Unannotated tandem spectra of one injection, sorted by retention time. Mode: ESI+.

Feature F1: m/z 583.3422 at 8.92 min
strong (>30%): 133.088 144.077 166.091 177.115 299.143 569.326 581.329 581.533 581.731
medium (5-30%): 188.104 210.119 232.132 254.144 301.161 558.025 572.725 572.931

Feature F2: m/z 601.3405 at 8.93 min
strong (>30%): 598.342 598.509 598.679 598.841 598.944 599.009 599.143 599.343 599.544
medium (5-30%): 133.087 144.078 166.093 177.114 188.105 590.135 590.341 590.536 591.004 591.171 591.337 599.741 601.344

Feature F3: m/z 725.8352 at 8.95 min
strong (>30%): 713.613 713.816 722.221 722.419 722.623 722.821 723.022 725.841
medium (5-30%): 166.092 695.803 696.003 696.201 696.406 696.601 709.912 710.168 710.416 713.421 714.021 714.216 723.221 723.428

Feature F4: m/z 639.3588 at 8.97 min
strong (>30%): 144.079 166.092 625.359 625.557 625.761 625.961 627.858 628.026 628.198
medium (5-30%): 133.087 177.114 188.106 210.119 613.188 613.355 613.515 613.688 620.521 620.693 626.156 628.362 635.870

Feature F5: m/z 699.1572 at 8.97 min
strong (>30%): 687.197 687.400 695.803 696.003 696.202 696.405 696.606
medium (5-30%): 188.106 669.386 669.585 669.787 669.985 670.192 686.565 686.729 686.904 686.999 687.593 687.801 696.804 697.004 699.152

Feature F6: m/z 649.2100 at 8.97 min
strong (>30%): 166.092 634.164 634.365 634.565 634.764 635.197 635.365 635.533
medium (5-30%): 133.086 188.104 210.118 337.110 625.355 625.564 627.860 628.026 634.967 635.027 635.700 642.538 642.705 645.707

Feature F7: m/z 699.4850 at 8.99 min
strong (>30%): 686.999 687.197 687.400 695.801 696.003 696.205 696.404 696.602 699.485
medium (5-30%): 144.079 166.092 177.114 669.387 669.586 669.787 669.986 670.193 686.564 686.732 687.599 687.798 696.805

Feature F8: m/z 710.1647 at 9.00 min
strong (>30%): 695.805 696.001 696.206 696.404 707.634 707.835 710.162
medium (5-30%): 133.087 144.080 166.090 177.113 669.585 669.784 687.001 687.197 687.395 687.596 696.604 706.490 706.828 708.035 708.575

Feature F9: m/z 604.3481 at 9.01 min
strong (>30%): 133.087 144.079 166.092 177.113 188.106 583.832 590.135 590.339 590.535 590.741 591.003 591.172 591.338 591.505 601.343 601.678 604.345
medium (5-30%): 210.118 232.135 602.014 602.343

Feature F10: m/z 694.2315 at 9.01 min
strong (>30%): 669.788 678.192 678.391 678.592 678.794 678.991
medium (5-30%): 133.088 144.078 166.091 177.114 210.118 651.772 651.974 652.176 669.385 669.587 669.985 677.141 679.194 679.395 679.566 694.236

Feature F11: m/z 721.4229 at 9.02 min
strong (>30%): 695.999 696.205 704.607 704.808 705.008 705.208 705.412 721.420
medium (5-30%): 133.088 144.080 166.091 188.105 678.192 678.395 678.596 678.796 695.809 696.403 705.614 713.620 718.747 719.084

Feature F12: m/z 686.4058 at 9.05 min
strong (>30%): 660.779 669.385 669.588 669.785 669.987 670.188 671.888
medium (5-30%): 133.087 144.078 166.092 177.113 188.105 660.578 660.978 661.182 661.384 664.548 664.719 670.387 672.057 672.224 678.393

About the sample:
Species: Homo sapiens
MS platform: impact
Study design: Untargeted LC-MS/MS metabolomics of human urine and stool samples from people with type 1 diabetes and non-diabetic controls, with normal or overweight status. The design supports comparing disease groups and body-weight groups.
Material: Urine
Method: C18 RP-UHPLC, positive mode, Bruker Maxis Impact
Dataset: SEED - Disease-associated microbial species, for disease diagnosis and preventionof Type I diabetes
